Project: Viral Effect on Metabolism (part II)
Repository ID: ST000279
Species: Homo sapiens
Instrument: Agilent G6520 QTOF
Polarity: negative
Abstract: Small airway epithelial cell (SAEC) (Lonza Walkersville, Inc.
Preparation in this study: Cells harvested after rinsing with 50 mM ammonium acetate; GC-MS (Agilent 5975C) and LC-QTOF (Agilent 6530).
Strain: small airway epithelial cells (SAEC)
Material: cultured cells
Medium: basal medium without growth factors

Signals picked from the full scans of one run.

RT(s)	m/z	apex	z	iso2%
869	188.905	1.1e3	-	-
870	325.019	2.0e3	-	-
870	271.021	1.9e3	-	-
870	984.002	1.2e3	-	-
870	499.281	1.1e3	-	-
871	391.249	1.9e3	-	-
871	230.997	1.5e3	-	-
871	271.078	1.4e3	-	-
872	263.039	2.2e3	-	-
872	255.022	1.2e3	-	-
872	445.277	1.1e3	-	-
873	258.921	1.7e3	-	-
873	448.264	1.6e3	-	-
873	497.275	1.4e3	-	-
874	375.182	1.3e3	-	-
875	241.215	1.2e3	-	-
877	387.992	3.4e3	-	-
877	372.020	1.4e3	-	-
878	403.971	3.0e3	-	-
879	368.012	2.3e3	1	-
879	733.034	1.5e3	-	-
879	419.944	1.2e3	-	-
880	696.079	1.6e3	-	-
881	179.045	2.9e3	-	-
881	185.058	2.3e3	-	-
881	238.082	2.1e3	-	-
881	167.045	2.1e3	-	-
881	713.051	1.5e3	-	-
881	171.080	1.5e3	-	-
881	727.026	1.3e3	-	-
881	231.041	1.1e3	-	-
881	152.536	1.1e3	-	-
882	982.171	2.9e3	1	-
882	242.078	2.7e3	-	-
882	141.066	2.5e3	-	-
882	1040.065	2.3e3	-	-
882	216.099	1.5e3	-	-
882	171.137	1.5e3	-	-
882	712.055	1.2e3	-	-
882	382.992	1.2e3	-	-
883	996.153	3.6e3	1	44
883	964.204	2.8e3	1	33
883	127.052	2.6e3	-	-
883	310.072	2.3e3	-	-
883	181.061	2.2e3	-	-
883	255.077	1.5e3	-	-
883	986.189	1.4e3	1	32
883	697.077	1.3e3	-	-
883	1034.098	1.1e3	-	-
884	1002.162	3.5e3	1	35
884	155.082	3.4e3	-	-
884	1018.136	3.3e3	1	39
884	198.088	2.9e3	-	-
884	146.047	2.6e3	-	-
884	199.074	2.2e3	-	-
884	383.986	1.8e3	-	-
884	304.058	1.2e3	-	-
885	153.067	3.2e3	-	-
885	197.055	3.2e3	-	-
885	184.108	2.4e3	-	-
885	231.044	1.1e3	-	-
886	691.070	2.4e3	1	-
886	99.057	1.2e3	-	-
887	367.017	2.2e3	-	-
887	195.035	1.3e3	-	-
887	304.166	1.1e3	-	-
888	679.104	2.1e3	-	-
888	410.048	1.3e3	-	-
889	347.032	1.5e3	-	-
890	171.138	1.8e3	-	-
890	351.042	1.4e3	-	-
891	983.990	3.3e3	-	-
891	1041.044	1.7e3	-	-
891	253.217	1.7e3	-	-
891	337.233	1.6e3	-	-
891	1177.235	1.4e3	-	-
891	281.248	1.2e3	-	-
892	130.994	1.1e3	-	-
893	387.995	3.2e3	-	-
894	225.076	1.1e3	-	-
894	318.076	1.1e3	-	-
895	450.306	1.5e3	-	-
895	265.148	1.5e3	-	-
898	460.305	1.6e3	-	-
898	663.353	1.3e3	-	-
898	413.154	1.1e3	-	-
898	662.371	1.1e3	-	-
898	318.074	1.1e3	-	-
899	173.032	3.6e3	-	-
899	609.354	1.7e3	-	-
899	274.060	1.7e3	-	-
899	205.054	1.6e3	-	-
899	488.284	1.5e3	-	-
899	418.251	1.4e3	-	-
899	652.157	1.2e3	-	-
899	195.032	1.1e3	-	-
899	592.325	1.1e3	-	-
900	206.071	1.7e3	-	-
900	755.452	1.2e3	-	-
901	202.062	2.9e3	-	-
